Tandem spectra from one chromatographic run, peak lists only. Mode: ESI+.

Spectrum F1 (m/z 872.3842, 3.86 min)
strong (>30%): 861.635 872.378
medium (5-30%): 813.371 860.874 861.128 861.378 861.868 862.131 862.376 862.880 867.885 868.395 868.878 869.376 869.454 869.629 869.865 870.114 870.375 870.450 870.617 870.867

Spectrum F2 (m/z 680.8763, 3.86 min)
strong (>30%): 242.151 560.300
medium (5-30%): 120.079 136.073 199.180 214.155 215.137 227.061 229.152 243.153 286.142 327.203 401.169 560.818 561.294 615.314 623.287 678.294 678.898 679.085 679.318 680.881

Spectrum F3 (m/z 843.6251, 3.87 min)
strong (>30%): 843.623
weak (<5%): 216.137 441.203 459.256 473.174 501.184 502.190 572.220 573.212 643.260 644.267 756.325 774.349 826.426 839.147 839.369 840.625 841.306 841.373 841.818 841.900 842.113

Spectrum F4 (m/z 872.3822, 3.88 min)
strong (>30%): 872.381
medium (5-30%): 861.127 861.386 861.629 870.363 870.872
weak (<5%): 279.133 843.624 843.900 844.128 859.879 860.888 861.875 862.130 867.630 868.117 869.386 869.622 869.870 870.131 870.611 870.668

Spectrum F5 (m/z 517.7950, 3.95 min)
strong (>30%): 120.081 173.128 201.087 201.121 219.095
medium (5-30%): 102.052 129.067 143.118 177.103 186.130 228.129 242.129 242.145 245.180 249.123 279.171 300.210 334.141 395.267 399.198 481.315 499.318

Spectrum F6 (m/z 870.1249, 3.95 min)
strong (>30%): 843.385 843.878 870.125
medium (5-30%): 279.130 487.237 500.298 759.447 843.141 843.617 844.133 844.377 844.623 853.104 861.117 861.878 862.126 865.002 866.953 867.385 867.637 868.127 868.410

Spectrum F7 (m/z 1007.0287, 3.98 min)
strong (>30%): 1007.030
medium (5-30%): 274.090 861.125 861.403 1005.515
weak (<5%): 244.135 473.230 512.341 544.801 547.253 622.298 645.290 727.359 843.872 844.357 862.611 870.875 878.629 893.412 922.028 1003.225 1004.542

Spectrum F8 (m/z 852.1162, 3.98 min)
strong (>30%): 808.003 843.374 852.116
medium (5-30%): 215.142 428.264 638.366 731.159 796.729 842.340 842.590 843.128 843.232 843.621 843.868 846.126 846.638 848.384 849.107 849.337 849.390 849.636 850.043

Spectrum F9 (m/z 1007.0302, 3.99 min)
strong (>30%): 1007.026
weak (<5%): 427.253 486.290 549.214 585.307 621.835 681.864 759.955 770.376 843.355 844.116 853.179 861.390 880.852 922.036 1003.595 1003.940 1004.000 1004.217 1004.417 1004.522 1005.518

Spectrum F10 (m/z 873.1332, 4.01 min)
strong (>30%): 279.132
medium (5-30%): 280.137 458.240 544.270 835.429 836.439 862.635 862.872 869.381 869.621 869.877 870.118 870.367 870.619 870.879 871.395 871.496 873.129
weak (<5%): 626.655 629.849 662.856 863.381

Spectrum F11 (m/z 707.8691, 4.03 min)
strong (>30%): 415.255 416.251 583.787 640.325 649.329 707.866
medium (5-30%): 86.098 167.082 231.173 263.146 387.134 500.741 549.269 562.328 563.329 584.287 592.788 593.284 640.830 697.295 704.891 706.367

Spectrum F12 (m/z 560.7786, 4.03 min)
strong (>30%): 223.106 251.102 287.134 380.144 398.167 497.237
medium (5-30%): 132.100 186.087 213.087 215.136 224.109 231.170 252.103 269.119 270.107 301.114 370.171 381.147 399.171 493.227 498.235 511.250

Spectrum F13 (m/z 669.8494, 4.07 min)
strong (>30%): 263.138
medium (5-30%): 120.079 159.092 166.083 187.068 212.137 229.155 231.167 264.140 313.155 314.162 316.107 323.171 328.193 392.169 415.257 457.245 539.250 548.275 605.301 606.805 667.396

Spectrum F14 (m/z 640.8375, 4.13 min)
strong (>30%): 229.149 263.138
medium (5-30%): 86.094 159.091 186.124 214.129 234.118 243.132 245.110 245.188 252.134 264.141 272.178 300.150 300.193 342.206 373.193 399.212 413.240 570.233 638.282 639.210

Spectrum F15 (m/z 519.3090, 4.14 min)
strong (>30%): 129.100 263.136 519.303
medium (5-30%): 86.094 120.095 136.075 187.093 217.078 217.133 231.114 237.127 240.133 243.132 261.130 264.143 277.118 279.163 281.103 296.160 325.651 351.169 479.214

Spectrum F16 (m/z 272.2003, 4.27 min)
strong (>30%): 147.079 159.082 171.080 173.095 213.126 215.142 272.200
medium (5-30%): 91.055 115.056 121.068 128.063 132.053 135.083 148.083 158.074 168.090 172.084 174.104 198.103 214.133 216.145
weak (<5%): 199.109

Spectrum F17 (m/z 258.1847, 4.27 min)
strong (>30%): 147.080 171.080 213.126
medium (5-30%): 80.985 119.086 128.062 135.078 145.067 148.083 156.053 159.080 161.095 172.084 173.094 186.103 198.107 214.131 215.144 216.141
weak (<5%): 150.091 157.071 187.120

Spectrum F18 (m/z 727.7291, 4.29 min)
strong (>30%): 187.144 215.138 727.729
medium (5-30%): 188.148 330.166 377.146 591.279
weak (<5%): 201.121 216.140 229.117 229.156 230.080 262.118 349.152 436.763 444.206 573.263 657.885 686.347 721.726 722.065 726.139

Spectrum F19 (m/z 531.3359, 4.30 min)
strong (>30%): 187.143 215.137
medium (5-30%): 120.083 146.117 157.101 181.094 188.073 226.156 227.170 242.148 270.144 284.192 286.137 318.182 348.978 361.250 382.237 411.306 497.336 497.829 512.771 518.020

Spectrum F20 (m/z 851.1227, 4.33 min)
strong (>30%): 187.144 215.139 330.170 471.275 807.996 851.125
medium (5-30%): 87.091 229.119 416.213 472.287 591.274 704.344 706.161 722.349 725.399 746.865 758.944 759.375 847.492 847.876 848.176 848.465

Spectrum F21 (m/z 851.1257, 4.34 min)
strong (>30%): 187.142 807.998 851.120
medium (5-30%): 86.095 215.136 330.163 413.243 471.280 657.390 686.345 738.441 767.725 778.802 809.006 821.325 825.651 844.369 847.113 847.416 847.782 848.121 848.452

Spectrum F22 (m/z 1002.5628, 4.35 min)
strong (>30%): 782.421 800.426 913.516 1002.558
medium (5-30%): 373.185 486.275 487.275 517.292 543.291 601.318 630.386 669.333 687.342 688.369 764.421 783.418 801.429 802.443 817.468 896.490 914.515 915.533

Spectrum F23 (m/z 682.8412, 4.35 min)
strong (>30%): 263.139
medium (5-30%): 101.067 129.102 173.125 215.137 229.162 264.138 280.169 326.174 392.685 405.166 449.200 455.229 518.260 520.760 541.269 570.739 640.889 654.337 655.343 679.818 680.828

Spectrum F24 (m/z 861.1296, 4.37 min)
strong (>30%): 861.134
medium (5-30%): 238.118 283.121 293.112 295.165 317.180 342.202 424.224 505.278 506.280 536.256 665.674 740.078 742.803 769.728 777.699 778.289 814.010 817.841 825.138 858.708 858.845

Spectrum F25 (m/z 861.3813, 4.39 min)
strong (>30%): 861.380
medium (5-30%): 187.104 295.165 356.174 468.259 674.886 698.335 700.878 743.352 778.474 781.787 788.389 800.641 821.575 853.893 857.380 857.965 858.465 858.837 859.355 859.495 859.833

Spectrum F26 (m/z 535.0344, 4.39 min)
strong (>30%): 159.092 188.074 302.988 348.980
medium (5-30%): 120.079 126.109 130.061 160.094 167.117 174.097 179.070 277.975 293.953 301.000 301.978 303.992 305.003 349.971 350.963 378.217 379.744 535.033

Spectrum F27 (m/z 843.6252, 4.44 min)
strong (>30%): 843.623
medium (5-30%): 130.082 189.129 263.138 275.173 376.175 471.281 501.017 512.305 587.284 771.242 782.438 790.271 827.354 837.582 838.928 840.788 840.962 841.104 841.496 841.788 841.951

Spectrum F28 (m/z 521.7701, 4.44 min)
strong (>30%): 120.078 217.137
medium (5-30%): 136.072 157.105 181.100 188.110 226.112 229.088 229.127 229.146 249.124 263.140 267.133 279.167 313.156 384.869 389.266 417.263 443.001 462.230 489.770 513.274

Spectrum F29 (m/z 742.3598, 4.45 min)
strong (>30%): 201.120 215.136 369.177 477.221 659.307 697.672 738.156 739.405
medium (5-30%): 193.102 280.136 451.230 560.053 564.327 594.803 612.282 653.324 658.654 706.003 719.719 724.361 740.073 740.817

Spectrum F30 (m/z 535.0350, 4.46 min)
strong (>30%): 302.988 348.975
medium (5-30%): 188.073 278.987 293.955 301.983 303.989 319.989 347.970 535.035
weak (<5%): 120.078 142.068 144.083 159.089 201.960 300.996 311.970 313.981 320.998 346.988 349.977 350.972

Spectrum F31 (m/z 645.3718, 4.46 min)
strong (>30%): 229.154 645.370
medium (5-30%): 120.078 129.097 159.092 177.118 214.124 216.104 227.176 230.157 330.156 331.196 412.206 456.265 512.304 523.783 531.284 567.780 589.381 593.934 618.884
weak (<5%): 215.105

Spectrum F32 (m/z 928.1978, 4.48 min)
strong (>30%): 928.187
medium (5-30%): 182.083 229.155 341.158 446.200 521.242 541.230 559.349 569.277 675.675 719.732 742.559 756.409 841.479 891.195 904.679 924.000 924.521 925.001 925.412 925.477 925.820

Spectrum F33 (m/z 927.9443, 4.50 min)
strong (>30%): 927.950
medium (5-30%): 385.199 417.210 587.171 679.299 750.913 765.945 784.932 819.215 821.721 831.699 871.534 873.367 880.429 902.213 916.268 922.005 923.020 923.943 924.028 924.436 925.478

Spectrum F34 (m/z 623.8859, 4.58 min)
strong (>30%): 187.143 622.034
medium (5-30%): 120.082 155.044 188.144 189.151 215.139 284.164 295.148 332.181 456.237 498.766 611.898
weak (<5%): 207.109 252.090 377.712 384.207 418.196 553.334 608.793 613.791 622.332

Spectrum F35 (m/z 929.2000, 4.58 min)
strong (>30%): 669.515 742.568 742.750 756.049 783.673 927.685 929.189
medium (5-30%): 168.064 226.114 560.193 714.386 742.962 743.874 750.380 776.148 803.290 827.391 843.372 880.331 892.741 896.415 899.411

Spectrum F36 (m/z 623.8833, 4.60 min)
strong (>30%): 187.142 622.029
medium (5-30%): 132.096 169.131 215.138 226.149 302.170 426.333 604.364 615.702 621.810
weak (<5%): 86.097 136.073 188.145 235.109 279.168 295.151 357.168 483.282 548.828 553.001 608.382

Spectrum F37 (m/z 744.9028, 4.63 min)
strong (>30%): 246.090 742.559 742.760 742.865 742.960 743.157 743.363
medium (5-30%): 104.051 229.118 247.091 333.121 417.246 452.202 462.180 463.163 564.317 565.313 579.264 677.386 734.358 739.340 742.358

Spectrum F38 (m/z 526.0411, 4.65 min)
strong (>30%): 526.042
medium (5-30%): 83.051 111.075 155.100 191.115 207.085 246.078 252.083 258.924 285.194 303.023 311.004 338.974 356.173 356.979 371.020 398.201 425.246 429.164 458.128 480.285 524.043

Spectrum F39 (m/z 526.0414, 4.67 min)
strong (>30%): 526.038
medium (5-30%): 121.081 128.106 173.124 197.125 310.214 310.996 329.972 338.968 351.712 355.007 356.984 378.160 380.672 402.929 417.126 422.256 426.243 452.044 480.216 523.764 524.039

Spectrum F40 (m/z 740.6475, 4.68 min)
strong (>30%): 101.069 229.155 313.280 445.164 555.332 604.284 653.340 677.327 692.876 693.310 708.508 718.085 721.750 723.161 723.581 729.490 732.409 733.341 735.887 737.378 737.704 738.675

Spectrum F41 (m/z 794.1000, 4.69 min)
strong (>30%): 407.739 489.264 645.335 701.885 702.383
medium (5-30%): 86.096 136.077 173.125 408.239 408.743 489.300 588.818 631.335 645.847 646.346 683.369 692.873 702.880 717.433 783.911 784.415 794.092

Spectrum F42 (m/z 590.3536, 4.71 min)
strong (>30%): 212.100 228.134 229.118 341.215 342.200 343.202 441.269 442.266
medium (5-30%): 133.087 167.078 185.088 200.137 201.126 231.169 280.167 282.174 325.185 379.236 440.287 443.266 509.269 510.260

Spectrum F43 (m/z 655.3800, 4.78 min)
strong (>30%): 212.099 246.092 325.181 359.171 442.261 472.258 571.329 622.356
medium (5-30%): 129.113 216.119 341.219 343.198 345.157 413.230 424.262 458.237 473.255 474.247 509.276 543.334 555.348 572.339

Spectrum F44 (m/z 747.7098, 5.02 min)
strong (>30%): 747.704
medium (5-30%): 104.054 218.093 246.092 315.121 333.123 435.156 452.231 463.172 480.193 605.544 654.316 660.352 677.342 677.460 693.296 703.367 704.362 719.382 741.715 743.906 745.721

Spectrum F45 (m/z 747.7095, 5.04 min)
strong (>30%): 246.091 747.710
medium (5-30%): 104.051 201.071 202.076 229.062 230.063 247.092 315.109 333.128 435.165 452.186 561.252 579.254 703.381 704.018 704.382 716.903 741.710 742.041 742.368 742.693

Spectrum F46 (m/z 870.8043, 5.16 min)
strong (>30%): 870.804
medium (5-30%): 187.142 450.975 479.113 511.772 523.332 580.278 582.763 671.359 676.289 692.927 732.373 742.785 790.068 801.612 806.437 811.751 826.766 850.258 865.266 868.213 868.721

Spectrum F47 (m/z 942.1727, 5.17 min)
strong (>30%): 322.157 563.321 632.075 635.813 843.971 884.124 906.587 908.068 939.487 940.451 942.171
medium (5-30%): 118.084 186.054 215.140 528.231 652.797 662.396 746.813 840.220 877.555 883.789 917.051

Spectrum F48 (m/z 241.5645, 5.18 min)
strong (>30%): 142.067 168.055 190.031
medium (5-30%): 98.008 112.020 114.036 115.050 116.063 120.040 125.081 135.052 137.009 142.030 143.073 153.025 154.034 166.011 170.054 172.036 174.070 188.989 213.086

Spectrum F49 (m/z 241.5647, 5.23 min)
strong (>30%): 190.032
medium (5-30%): 114.035 120.043 137.008 142.032 142.069 168.058 173.075 178.033 185.072 186.080 191.033 211.088
weak (<5%): 100.023 116.060 153.032 175.087 179.046 180.054 188.072 192.035 206.045

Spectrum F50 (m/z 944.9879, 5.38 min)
strong (>30%): 120.076 129.104 199.180 217.145 233.165 276.134 300.206 357.173 366.150 489.205 572.358 638.857 696.924 722.955 758.349 784.920 813.368 861.659 895.370 895.925 905.193 944.977

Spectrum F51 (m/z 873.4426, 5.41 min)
strong (>30%): 871.435 871.763
medium (5-30%): 175.087 203.083 260.105 261.106 345.193 365.275 373.184 382.191 433.195 476.239 495.279 504.224 721.389 722.406 730.890 777.364 777.927 778.416 836.436 848.080

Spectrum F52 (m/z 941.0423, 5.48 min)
strong (>30%): 157.081 190.050 227.133 306.152 307.992 356.212 599.288 630.940 706.373 739.763 805.432 816.944 846.952 852.665 866.377 887.039 897.116 909.933 922.009 928.188 938.513 939.479

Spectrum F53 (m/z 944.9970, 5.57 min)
strong (>30%): 201.134 203.120 246.146 442.277 484.214 597.808 656.152 676.382 684.535 864.748 934.069 944.999
medium (5-30%): 143.118 262.113 523.978 589.094 668.235 749.363 791.077 867.751 911.159 934.500

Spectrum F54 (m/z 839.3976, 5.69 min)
strong (>30%): 431.190
medium (5-30%): 86.094 136.078 137.080 169.098 183.149 187.143 203.069 215.136 253.120 262.136 296.890 312.154 431.410 507.128 521.388 661.334 767.477 768.123 774.835 809.857 815.382

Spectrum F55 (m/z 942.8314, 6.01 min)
strong (>30%): 129.105 219.142 358.169 412.152 437.199 462.267 463.226 484.337 489.181 522.221 562.312 564.274 637.549 741.392 760.832 764.532 774.928 804.620 872.472 886.537 934.554 942.841

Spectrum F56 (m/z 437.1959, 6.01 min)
strong (>30%): 437.193
medium (5-30%): 184.078 303.121 375.105
weak (<5%): 96.080 103.982 222.934 223.956 245.031 257.065 268.984 280.885 285.193 343.170 420.086

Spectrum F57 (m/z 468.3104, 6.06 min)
strong (>30%): 184.073
medium (5-30%): 86.094 110.072 131.002 189.015 205.036 219.977 226.122 251.122 261.011 263.077 294.144 345.004 353.198 369.003 399.722 402.864 414.798 432.261 466.252

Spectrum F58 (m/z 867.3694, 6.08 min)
strong (>30%): 453.167 454.172
medium (5-30%): 109.099 129.100 153.164 155.011 267.061 287.134 301.099 415.222 437.194 438.189 455.174 487.311 589.300 604.540 605.559 752.435 780.062 780.410 808.582 853.498

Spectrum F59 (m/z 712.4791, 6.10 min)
strong (>30%): 280.263
medium (5-30%): 262.252 281.266 298.271 437.191
weak (<5%): 81.074 119.092 136.071 143.125 149.067 173.096 210.195 234.133 296.161 298.204 299.279 301.293 338.242 416.232 438.192 547.806 640.362

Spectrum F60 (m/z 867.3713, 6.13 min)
strong (>30%): 453.168
medium (5-30%): 454.169 455.170
weak (<5%): 202.081 437.192

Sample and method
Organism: Homo sapiens
Mass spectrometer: maXis
Run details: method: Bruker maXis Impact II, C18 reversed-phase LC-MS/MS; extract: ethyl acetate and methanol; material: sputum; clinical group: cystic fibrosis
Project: Longitudinal CF Sputum Samples
Keywords: Cystic Fibrosis
